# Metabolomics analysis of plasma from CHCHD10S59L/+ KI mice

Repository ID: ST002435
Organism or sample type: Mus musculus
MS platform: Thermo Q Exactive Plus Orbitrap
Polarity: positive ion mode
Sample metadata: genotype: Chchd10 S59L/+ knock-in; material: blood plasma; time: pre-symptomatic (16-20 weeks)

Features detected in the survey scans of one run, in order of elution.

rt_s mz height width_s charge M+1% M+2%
72 652.496 5.1e5 6 - - -
72 116.063 4.1e5 7 - - -
72 392.390 3.8e5 1 - - -
72 421.319 2.1e6 3 1 30 -
72 224.165 2.0e6 3 - - -
72 242.176 1.9e6 3 - - -
72 245.175 1.8e6 3 - - -
72 408.385 1.8e6 3 1 37 -
72 413.245 1.7e6 2 - - -
72 114.092 1.7e6 1 - - -
72 207.138 1.6e6 3 - - -
72 109.065 1.5e6 3 - - -
72 454.390 1.3e6 4 - - -
72 237.185 1.0e6 3 - - -
72 250.144 9.4e5 2 - - -
72 382.405 8.2e5 1 - - -
72 129.091 7.3e5 3 - - -
72 347.316 7.2e5 2 - - -
72 267.207 7.0e5 3 - - -
72 382.369 6.7e5 1 - - -
72 285.218 5.7e5 1 - - -
72 274.166 5.3e5 2 - - -
72 436.380 5.0e5 2 - - -
72 229.123 4.3e5 4 - - -
72 225.149 3.9e5 2 - - -
72 406.369 2.1e6 4 1 33 -
72 227.165 1.8e6 3 - - -
72 180.175 1.1e6 3 - - -
72 326.343 9.9e5 2 - - -
72 399.148 9.7e5 3 - - -
72 516.297 8.8e5 3 - - -
72 240.097 8.3e5 2 - - -
72 296.295 7.9e5 1 - - -
72 311.186 7.3e5 1 - - -
72 549.544 6.4e5 2 - - -
72 398.364 6.1e5 2 - - -
72 394.369 6.0e5 2 - - -
72 521.514 1.3e6 2 - - -
72 408.309 7.8e5 2 - - -
72 266.212 7.1e5 2 - - -
72 426.396 5.6e5 2 - - -
72 148.121 5.2e5 3 - - -
73 377.200 1.2e6 3 - - -
73 438.395 1.1e6 3 - - -
73 407.303 8.5e5 2 - - -
73 340.322 8.2e5 3 - - -
73 715.585 2.1e6 1 - - -
73 86.061 1.7e6 4 - - -
73 59.037 1.1e6 5 - - -
73 422.364 1.1e6 5 - - -
73 380.354 1.1e6 4 - - -
73 201.168 9.8e5 2 - - -
73 369.184 8.9e5 2 - - -
73 106.066 6.0e5 2 - - -
73 270.280 2.3e6 3 - - -
73 192.139 2.1e6 3 - - -
73 667.600 2.0e6 2 - - -
73 199.189 1.7e6 4 - - -
73 502.288 1.5e6 2 - - -
73 157.102 1.4e6 4 - - -
73 249.170 1.1e6 2 - - -
73 452.375 1.1e6 3 - - -
73 325.322 1.0e6 3 - - -
73 237.149 9.5e5 6 - - -
73 426.359 8.9e5 4 - - -
73 180.139 8.2e5 2 - - -
73 255.159 8.1e5 2 - - -
73 77.039 5.7e5 3 - - -
73 113.097 4.6e5 2 - - -
74 520.510 2.2e6 3 - - -
74 119.069 1.9e6 3 - - -
74 71.050 1.8e6 3 - - -
74 137.133 1.8e6 4 - - -
74 194.116 1.4e6 3 - - -
74 334.311 1.3e6 4 - - -
74 330.265 1.2e6 3 - - -
74 420.348 9.8e5 3 - - -
74 133.065 9.6e5 4 - - -
74 368.353 9.0e5 4 - - -
74 65.039 9.0e5 3 - - -
74 100.113 8.2e5 3 - - -
74 356.317 8.1e5 3 - - -
74 242.212 8.0e5 3 - - -
74 382.333 7.2e5 6 - - -
74 69.034 6.8e5 5 - - -
74 379.197 6.2e5 2 - - -
74 72.045 2.1e6 2 - - -
74 432.239 2.1e6 1 - - -
74 143.107 1.8e6 4 - - -
74 59.037 1.5e6 3 - - -
74 110.097 1.3e6 3 - - -
74 211.145 1.1e6 3 - - -
74 85.065 1.9e6 4 - - -
74 181.123 1.7e6 5 - - -
74 80.050 1.5e6 4 - - -
74 511.521 1.4e6 2 - - -
74 184.134 1.1e6 2 - - -
74 319.300 1.1e6 4 - - -
74 488.313 1.1e6 2 - - -
74 593.599 9.5e5 3 - - -
